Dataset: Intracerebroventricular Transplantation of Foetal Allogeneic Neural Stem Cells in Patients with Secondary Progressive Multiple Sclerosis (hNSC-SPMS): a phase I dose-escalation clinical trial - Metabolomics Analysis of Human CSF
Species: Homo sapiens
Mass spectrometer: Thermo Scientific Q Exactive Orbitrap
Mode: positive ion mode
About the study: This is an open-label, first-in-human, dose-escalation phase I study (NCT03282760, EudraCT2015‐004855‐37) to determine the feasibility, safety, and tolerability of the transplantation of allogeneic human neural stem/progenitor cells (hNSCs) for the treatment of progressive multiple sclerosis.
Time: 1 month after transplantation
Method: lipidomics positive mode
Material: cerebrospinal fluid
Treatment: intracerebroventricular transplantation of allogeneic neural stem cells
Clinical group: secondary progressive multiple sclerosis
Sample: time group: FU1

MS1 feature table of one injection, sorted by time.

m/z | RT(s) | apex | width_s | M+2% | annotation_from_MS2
377.1959 | 255 | 3.3e5 | 89 | - |
376.2119 | 257 | 1.8e6 | 87 | - | Bisphenol A (2,3-dihydroxypropyl) glycidyl ether, C21H26O5 [M+NH4]+
209.1173 | 257 | 1.5e6 | 89 | - | C12H17O3+
191.1067 | 257 | 4.3e5 | 93 | - |
419.2428 | 259 | 3.7e5 | 89 | - |
484.2695 | 263 | 7.1e5 | 86 | - | C28H38NO6+
358.2013 | 264 | 1.6e6 | 99 | - | C21H24O4 [M+NH4]+
478.3165 | 267 | 5.0e5 | 94 | - |
466.2590 | 267 | 3.7e5 | 90 | 6 | C28H36NO5+
436.2694 | 268 | 7.9e5 | 87 | - | C24H38NO6+
377.2152 | 271 | 4.1e5 | 89 | - |
359.2047 | 271 | 3.6e5 | 99 | - |
155.1543 | 271 | 2.7e5 | 94 | - | C9H19N2+
197.2013 | 272 | 7.2e5 | 96 | - | C12H25N2+
418.2588 | 272 | 5.8e5 | 96 | - | C24H36NO5+
183.1857 | 272 | 5.2e5 | 93 | - | C11H23N2+
394.2225 | 283 | 2.1e6 | 89 | - | C21H28O6 [M+NH4]+
202.0925 | 285 | 3.8e5 | 51 | - |
203.1130 | 287 | 2.4e6 | 5 | 15 |
184.0821 | 287 | 1.6e6 | 6 | 15 |
200.0597 | 287 | 1.2e6 | 5 | - |
263.1705 | 287 | 1.1e6 | 8 | 14 |
219.0906 | 287 | 1.1e6 | 5 | 6 |
244.1396 | 287 | 8.7e5 | 6 | 14 |
345.1248 | 287 | 5.6e5 | 5 | 25 |
132.1385 | 287 | 5.6e5 | 36 | - | C7H18NO+
260.1172 | 287 | 4.8e5 | 5 | - |
361.1023 | 287 | 3.9e5 | 5 | - |
279.1482 | 287 | 3.5e5 | 5 | - |
177.0437 | 287 | 2.9e5 | 5 | - |
219.0304 | 287 | 2.9e5 | 6 | - |
221.1235 | 287 | 2.7e5 | 40 | 14 |
199.0015 | 288 | 7.1e5 | 7 | 38 |
218.0325 | 288 | 3.5e5 | 5 | - |
139.9881 | 288 | 3.3e5 | 7 | - |
159.0191 | 288 | 3.1e5 | 5 | - |
199.9994 | 288 | 3.0e5 | 6 | - |
